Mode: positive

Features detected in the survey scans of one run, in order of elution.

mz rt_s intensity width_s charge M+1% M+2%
596.166 228 4.8e1 3 - - -
1213.205 228 1.2e1 4 - - -
580.574 229 3.3e1 4 - - -
1764.433 229 2.7e1 3 - - -
1164.305 229 2.5e1 4 - - -
600.108 229 2.2e1 3 - - -
547.577 229 1.8e1 3 - - -
339.540 229 1.5e1 4 - - -
338.546 229 3.1e1 8 - - -
724.048 229 2.9e1 4 - - -
461.107 229 2.5e1 4 - - -
1246.219 229 1.1e1 3 - - -
1795.365 230 4.8e1 3 - - -
609.105 230 3.9e1 7 - - -
629.136 230 2.5e1 5 - - -
925.142 230 1.5e1 5 2 67 -
1766.418 230 1.1e1 3 - - -
177.056 231 1.4e1 4 - - -
727.202 231 4.2e1 3 - - -
186.957 232 2.4e1 4 - - -
545.140 232 1.5e1 5 - - -
724.070 233 1.6e1 5 - - -
339.549 233 1.6e1 3 - - -
445.104 233 1.4e1 4 - - -
1168.257 234 1.7e1 3 - - -
619.079 234 3.1e1 4 - - -
850.138 234 1.4e1 2 - - -
111.981 235 1.8e1 8 - - -
209.154 236 4.5e1 3 - - -
710.083 236 1.7e1 4 - - -
524.148 236 1.4e1 2 - - -
662.077 236 2.9e1 2 - - -
757.197 236 2.8e1 2 - - -
649.112 236 2.4e1 4 - - -
667.082 237 3.5e1 5 - - -
625.146 237 1.9e1 4 - - -
544.033 237 1.7e1 5 - - -
635.144 237 2.4e1 4 - - -
447.093 237 2.1e1 3 - - -
754.065 237 1.9e1 3 - - -
706.088 237 1.2e1 4 - - -
787.206 238 3.6e1 3 - - -
545.037 238 3.0e1 3 - - -
617.134 238 1.2e1 2 - - -
757.215 239 4.6e1 3 - - -
175.146 239 3.3e1 3 - - -
552.289 239 1.5e1 3 - - -
115.966 239 1.5e1 7 - - -
291.176 240 4.3e1 3 - - -
557.257 240 2.2e1 4 - - -
112.017 241 1.3e1 4 - - -
112.957 241 1.2e1 6 - - -
442.127 242 3.2e1 3 - - -
610.269 243 3.0e1 3 - - -
660.794 243 1.8e1 4 - - -
110.019 243 1.1e1 9 - - -
186.957 243 2.6e1 4 - - -
127.077 243 1.6e1 2 - - -
145.933 244 1.5e1 5 - - -
593.122 244 2.6e1 2 - - -
1748.370 245 4.9e1 3 - - -
445.113 245 4.3e1 3 - - -
603.112 245 3.2e1 4 - - -
584.113 245 2.4e1 3 - - -
1976.007 245 1.9e1 2 - - -
1154.292 245 1.9e1 3 - - -
451.119 245 1.3e1 2 - - -
727.205 246 5.4e1 4 - - -
478.563 246 2.7e1 3 - - -
927.195 246 1.8e1 2 - - -
787.221 247 5.2e1 4 - - -
610.255 247 2.4e1 4 - - -
361.054 247 3.8e1 3 - - -
436.010 247 3.5e1 4 - - -
304.165 247 2.0e1 3 - - -
481.976 248 2.3e1 4 - - -
375.128 249 3.0e1 3 - - -
151.038 249 4.5e1 2 - - -
186.958 249 3.3e1 6 - - -
159.102 249 2.3e1 7 - - -
169.047 249 1.4e1 3 - - -
158.007 249 1.4e1 4 - - -
659.099 250 2.2e1 3 - - -
619.072 251 5.3e1 3 1 47 -
592.108 251 4.0e1 4 - - -
584.115 251 1.9e1 2 - - -
618.572 251 1.8e1 4 - - -
1694.424 251 1.5e1 3 - - -
1130.301 251 3.3e1 3 1 37 -
330.547 251 2.9e1 7 - - -
603.104 251 2.8e1 5 - - -
445.103 251 2.6e1 3 - - -
331.552 251 1.5e1 4 - - -
335.089 251 1.1e1 2 - - -
310.039 252 2.1e1 4 - - -
112.016 252 1.8e1 6 - - -
181.049 253 4.6e1 3 - - -
141.960 253 3.3e1 8 - - -
158.006 254 1.1e1 11 - - -
757.204 255 1.3e1 5 1 70 -
